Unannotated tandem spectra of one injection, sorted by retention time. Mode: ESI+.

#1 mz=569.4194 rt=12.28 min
133.088|6 166.098|6
173.027|4 219.140|6
261.156|11 262.157|5
274.194|4 290.185|7
303.231|4 328.948|5
331.260|5 345.285|5
466.298|4 556.496|5
566.419|7 567.402|71
567.661|5 569.421|100

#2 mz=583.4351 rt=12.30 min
175.147|3 193.191|2
264.271|2 265.210|3
289.160|3 303.233|2
328.273|3 411.405|3
435.421|2 473.431|4
491.449|3 525.346|2
544.488|3 545.485|4
564.533|2 581.361|4
581.415|23 583.434|100

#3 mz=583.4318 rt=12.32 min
95.085|7 121.102|5
185.137|4 195.155|5
264.276|10 275.201|4
280.251|5 344.346|4
409.353|5 418.382|4
433.330|4 491.411|4
544.380|5 581.368|4
581.419|28 581.498|4
581.552|4 583.435|100

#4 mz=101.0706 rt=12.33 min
100.074|39 101.001|5
101.051|4 101.071|100
101.115|3

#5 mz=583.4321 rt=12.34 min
193.204|6 219.099|4
252.269|5 264.270|17
275.168|5 285.160|5
301.224|5 307.145|4
325.669|5 381.034|4
475.395|4 525.357|5
545.505|4 564.528|21
567.476|4 580.479|6
581.413|45 583.434|100

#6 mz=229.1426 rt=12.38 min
119.975|4 125.072|6
141.987|6 146.070|5
160.136|6 165.959|5
172.084|8 181.977|6
184.898|3 186.983|4
189.116|13 190.859|4
229.142|100

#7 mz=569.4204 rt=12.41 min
112.920|3 162.130|3
164.921|3 171.112|3
173.104|3 191.105|4
239.242|3 262.143|4
264.276|3 264.307|2
288.165|3 290.185|5
317.204|4 345.292|3
566.430|5 567.404|13
567.557|3 569.418|100

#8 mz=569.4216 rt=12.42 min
149.022|3 164.924|6
182.933|3 191.107|11
192.108|4 221.120|4
242.189|4 250.184|3
290.183|6 320.239|4
440.363|3 481.412|5
499.310|3 548.515|5
550.513|4 566.439|11
567.403|21 569.419|100

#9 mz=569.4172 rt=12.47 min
142.942|4 164.922|12
191.103|5 233.117|5
249.171|3 262.158|9
284.282|3 290.195|6
302.226|3 441.186|5
467.888|4 521.451|5
531.458|5 566.415|7
567.403|27 567.445|13
567.512|6 569.419|100

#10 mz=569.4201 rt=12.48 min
123.089|3 164.922|3
177.094|2 187.146|3
189.120|3 191.107|13
200.901|3 290.190|5
291.190|4 292.201|4
307.020|3 330.248|3
346.790|3 348.264|7
533.445|3 567.346|3
567.433|12 569.418|100

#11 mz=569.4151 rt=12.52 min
164.924|5 190.910|3
191.104|3 206.103|3
219.097|4 237.152|3
247.138|4 263.176|4
290.179|4 348.260|4
381.266|3 531.441|3
566.428|3 566.466|2
567.405|13 567.434|11
567.501|2 569.416|100

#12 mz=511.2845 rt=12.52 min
121.091|4 124.837|5
142.939|100 144.937|4
150.071|4 160.947|5
197.138|4 256.261|4
264.235|4 307.208|6
339.290|8 471.282|4
480.344|4 508.566|8
509.352|6 509.400|4
509.567|6 511.281|17

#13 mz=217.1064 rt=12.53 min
92.903|11 151.944|7
189.105|9 190.111|15
201.144|14 215.134|7
217.108|100

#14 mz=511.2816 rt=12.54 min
111.119|5 142.917|4
142.940|100 145.066|4
160.948|5 213.168|5
252.869|4 364.737|5
385.272|5 436.395|4
487.963|4 489.821|6
491.429|6 491.466|4
493.431|4 508.547|9
509.550|10 511.284|22

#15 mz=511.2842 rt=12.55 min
89.060|5 141.021|7
142.941|100 144.941|6
160.945|10 173.098|6
193.154|4 203.106|8
203.176|6 205.015|5
283.286|4 339.283|4
458.357|5 459.345|9
508.551|13 509.547|7
509.594|10 511.285|36

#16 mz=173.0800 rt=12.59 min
130.063|20 144.107|15
159.089|13 173.080|100

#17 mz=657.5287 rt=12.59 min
116.109|4 121.103|4
205.120|5 207.024|6
257.008|5 343.231|5
373.273|5 384.241|4
587.349|5 616.434|5
643.416|5 654.180|5
654.383|4 654.474|8
654.525|5 655.423|8
655.523|64 657.533|100

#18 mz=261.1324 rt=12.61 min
86.095|10 131.067|10
162.978|8 165.050|12
168.095|12 173.065|9
191.126|9 200.123|6
207.087|10 213.871|7
218.875|8 220.173|7
261.135|100

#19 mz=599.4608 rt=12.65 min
123.846|6 131.086|8
148.121|7 227.101|7
237.073|6 240.073|7
277.183|8 299.272|6
317.212|6 318.224|9
346.253|12 389.341|7
489.385|11 581.426|6
584.490|6 597.447|100
597.505|11 599.467|86

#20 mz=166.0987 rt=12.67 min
83.060|9 84.081|10
119.970|9 120.083|8
121.976|11 123.087|10
124.088|25 125.083|10
131.047|8 148.088|7
150.064|8 151.011|7
166.101|100

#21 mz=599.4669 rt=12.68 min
134.999|5 179.104|5
263.186|5 269.091|5
279.234|5 345.239|5
404.291|5 417.377|5
489.402|7 531.406|5
533.438|5 582.830|6
585.486|6 596.450|17
596.521|4 596.897|8
597.452|74 599.468|100

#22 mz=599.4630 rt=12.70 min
81.070|5 83.084|4
93.070|4 117.070|4
133.102|4 231.179|5
318.214|4 330.250|4
389.345|5 543.367|7
585.483|6 587.501|6
596.440|6 596.500|8
596.933|4 597.387|10
597.448|45 599.462|100

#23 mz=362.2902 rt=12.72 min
97.099|22 106.066|100
186.052|8 188.909|12
217.018|12 226.954|27
254.911|9 286.160|13
292.126|8 307.113|17
329.824|9 337.982|6
338.857|5 360.254|13
360.367|13

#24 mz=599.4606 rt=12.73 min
145.098|3 171.106|3
189.079|3 249.143|3
258.221|4 268.082|3
279.247|4 346.240|3
348.261|5 439.374|3
489.404|4 538.382|3
585.489|13 596.428|4
597.384|4 597.449|46
597.521|4 599.465|100

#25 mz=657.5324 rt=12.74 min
98.101|5 173.141|5
199.023|5 219.047|5
246.942|5 288.241|6
288.278|5 319.248|5
343.148|5 394.458|5
452.348|5 599.864|6
618.417|4 619.395|6
636.514|7 654.518|25
655.525|63 657.541|100

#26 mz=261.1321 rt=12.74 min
116.971|14 153.124|10
188.986|9 194.007|7
194.870|12 196.013|7
243.152|14 244.128|8
255.909|9 259.194|5
261.134|100

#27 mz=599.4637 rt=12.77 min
113.132|4 195.175|3
206.141|3 219.211|5
233.155|7 259.208|3
279.236|5 292.196|3
331.263|3 348.268|3
417.374|3 583.472|3
585.495|5 596.429|3
596.511|3 597.443|54
597.533|5 599.462|100

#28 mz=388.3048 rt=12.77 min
106.065|100 107.066|9
219.059|11 226.047|10
234.032|11 252.872|8
263.237|6 299.192|9
304.181|6 329.331|9
344.145|9 345.226|9
369.284|8 370.284|8

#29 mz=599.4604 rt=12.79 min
109.101|4 150.109|3
247.165|4 275.164|5
277.204|5 290.189|5
346.258|4 347.260|3
365.222|3 389.338|3
390.873|4 489.391|3
545.385|3 585.489|5
596.253|3 596.433|4
597.444|72 599.462|100

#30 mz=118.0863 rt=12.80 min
83.045|12 118.084|100

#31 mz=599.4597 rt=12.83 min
216.929|4 235.129|4
289.164|4 317.205|5
318.221|4 387.322|5
417.383|6 431.395|4
489.411|5 500.932|4
517.453|5 585.481|6
586.492|5 597.351|6
597.449|71 597.518|6
597.585|4 599.459|100

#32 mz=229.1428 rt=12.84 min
107.060|4 119.977|7
137.986|4 168.108|4
173.072|6 184.896|5
185.049|6 186.936|6
189.089|5 229.143|100

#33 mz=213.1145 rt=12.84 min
130.089|30 131.094|16
168.176|5 171.107|14
173.111|9 213.117|100

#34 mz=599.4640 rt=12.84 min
85.064|4 125.100|4
149.132|4 171.106|4
173.132|6 257.151|4
279.233|6 290.186|5
307.261|8 418.377|5
561.385|5 562.499|4
576.357|4 585.478|7
596.427|5 596.522|4
597.451|45 599.464|100

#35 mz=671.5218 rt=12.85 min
101.073|3 263.136|6
275.158|5 277.208|5
282.285|4 348.259|6
365.250|4 593.517|4
602.517|4 604.515|5
614.292|4 635.509|5
646.955|4 668.497|7
669.115|4 669.501|68
669.970|13 671.523|100

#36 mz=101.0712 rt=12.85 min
100.077|35 100.115|9
100.512|4 101.070|100

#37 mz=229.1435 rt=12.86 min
82.946|14 113.023|5
119.980|18 121.969|10
124.126|11 163.964|14
184.895|7 189.121|5
190.907|7 204.995|6
213.107|9 213.144|6
229.144|100

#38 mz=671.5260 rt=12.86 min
152.145|4 241.071|4
264.164|5 330.252|6
357.228|4 361.225|4
364.265|4 615.537|6
631.457|4 665.048|4
668.004|4 668.439|5
668.502|7 668.568|4
669.415|7 669.507|42
669.971|10 671.525|100

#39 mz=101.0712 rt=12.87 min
100.075|19 100.513|5
101.012|4 101.072|100

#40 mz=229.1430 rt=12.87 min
107.054|8 148.095|14
163.964|19 164.971|8
181.974|8 184.877|10
190.120|8 229.145|100

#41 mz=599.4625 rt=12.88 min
165.059|3 191.106|4
223.173|4 259.211|5
263.261|4 275.155|3
290.194|8 318.220|4
332.313|4 377.238|4
389.329|5 461.356|5
543.485|3 585.492|11
596.511|6 597.450|96
597.613|6 599.465|100

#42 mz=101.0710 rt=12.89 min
98.997|4 101.070|100

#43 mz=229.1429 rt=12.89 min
91.980|4 129.957|4
142.993|4 146.079|3
160.038|4 181.971|6
189.107|3 208.843|6
211.126|6 229.142|100

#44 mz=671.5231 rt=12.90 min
125.880|6 132.105|3
190.021|3 214.046|3
263.164|3 332.273|4
345.248|3 347.269|5
364.253|5 449.452|3
584.268|3 631.456|5
668.485|6 668.537|5
669.407|7 669.508|59
669.946|5 671.520|100

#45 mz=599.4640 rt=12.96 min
153.109|4 187.150|4
191.089|4 258.150|4
290.188|4 301.216|4
314.285|7 315.299|4
333.274|5 390.327|4
540.399|4 543.363|4
547.382|4 586.489|4
596.438|6 597.450|50
597.521|5 599.466|100

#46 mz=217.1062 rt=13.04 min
90.974|9 116.929|16
149.108|12 151.088|10
162.104|11 175.130|8
189.099|6 217.108|100

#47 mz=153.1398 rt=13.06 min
109.082|3 110.062|4
133.929|3 153.142|100

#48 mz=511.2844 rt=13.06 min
84.080|4 142.910|3
142.939|100 144.947|4
159.064|3 160.962|4
227.033|3 231.063|4
236.248|5 264.270|3
265.273|4 464.365|4
492.477|9 508.237|3
508.540|14 508.874|4
509.232|4 511.279|24

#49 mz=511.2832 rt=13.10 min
109.104|7 142.939|100
160.954|12 239.974|4
256.263|6 265.265|4
282.277|5 293.727|6
330.289|6 427.311|5
473.367|5 493.488|5
508.480|5 508.540|8
508.584|7 509.323|4
509.533|7 511.285|31

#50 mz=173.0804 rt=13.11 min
113.069|3 130.062|4
151.942|4 173.080|100

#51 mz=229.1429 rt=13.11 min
119.974|8 127.089|8
149.070|5 157.093|5
182.896|5 184.892|7
186.979|9 187.983|11
188.909|6 189.117|5
227.128|3 229.142|100

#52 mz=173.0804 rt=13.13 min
130.063|24 131.083|8
169.960|9 173.080|100

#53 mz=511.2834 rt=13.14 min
107.085|6 142.940|100
160.946|5 177.164|6
223.024|6 226.954|5
256.127|6 264.246|6
264.271|5 277.219|5
284.816|6 300.290|6
339.316|5 481.802|5
508.288|5 508.566|7
509.178|6 511.284|34

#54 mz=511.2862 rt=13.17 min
107.965|7 142.911|10
142.939|100 144.940|9
147.091|8 160.947|20
175.040|8 235.114|7
242.277|7 254.255|8
264.268|9 288.992|7
492.487|10 508.342|7
508.550|10 509.264|8
509.372|8 511.291|27

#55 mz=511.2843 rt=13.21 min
142.939|100 144.935|4
160.937|4 169.014|6
188.061|5 193.060|7
209.070|8 217.807|5
229.070|5 237.249|4
319.834|4 331.158|4
470.312|9 492.485|4
508.343|10 508.543|4
508.586|5 511.281|29

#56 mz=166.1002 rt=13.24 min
122.963|8 123.094|6
124.089|61 150.067|8
166.101|100

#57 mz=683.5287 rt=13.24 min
119.085|8 134.015|4
155.100|3 193.119|4
208.144|3 213.020|4
312.127|3 542.487|4
559.364|3 650.500|4
651.503|5 671.025|4
680.516|7 681.418|4
681.474|10 681.519|13
681.544|13 683.526|100

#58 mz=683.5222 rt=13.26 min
109.106|2 161.132|2
178.135|2 191.179|2
322.809|2 332.269|2
404.218|2 504.497|2
551.379|2 575.565|2
585.455|2 617.215|2
665.636|2 680.382|2
681.380|2 681.428|2
681.503|14 683.524|100

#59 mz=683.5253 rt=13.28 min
96.923|2 118.083|2
141.059|3 181.115|2
263.141|2 294.003|3
376.255|2 387.099|2
527.472|2 543.507|2
588.509|2 619.437|2
643.426|3 649.089|3
666.558|2 680.544|6
681.504|21 683.524|100

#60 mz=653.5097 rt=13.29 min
234.230|3 275.160|6
279.240|4 307.261|6
342.220|4 346.248|12
347.243|6 358.257|4
374.288|3 543.447|4
584.504|5 635.504|3
649.471|5 649.501|3
650.433|6 650.479|6
651.493|40 653.514|100

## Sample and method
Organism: Mus musculus
Mass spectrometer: maXis
Preparation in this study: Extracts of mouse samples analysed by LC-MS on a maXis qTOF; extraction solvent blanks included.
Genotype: Rag1 knockout
Model: MUP-uPA
Dataset: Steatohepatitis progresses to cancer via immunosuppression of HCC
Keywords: HCC, NAFLD, NASH
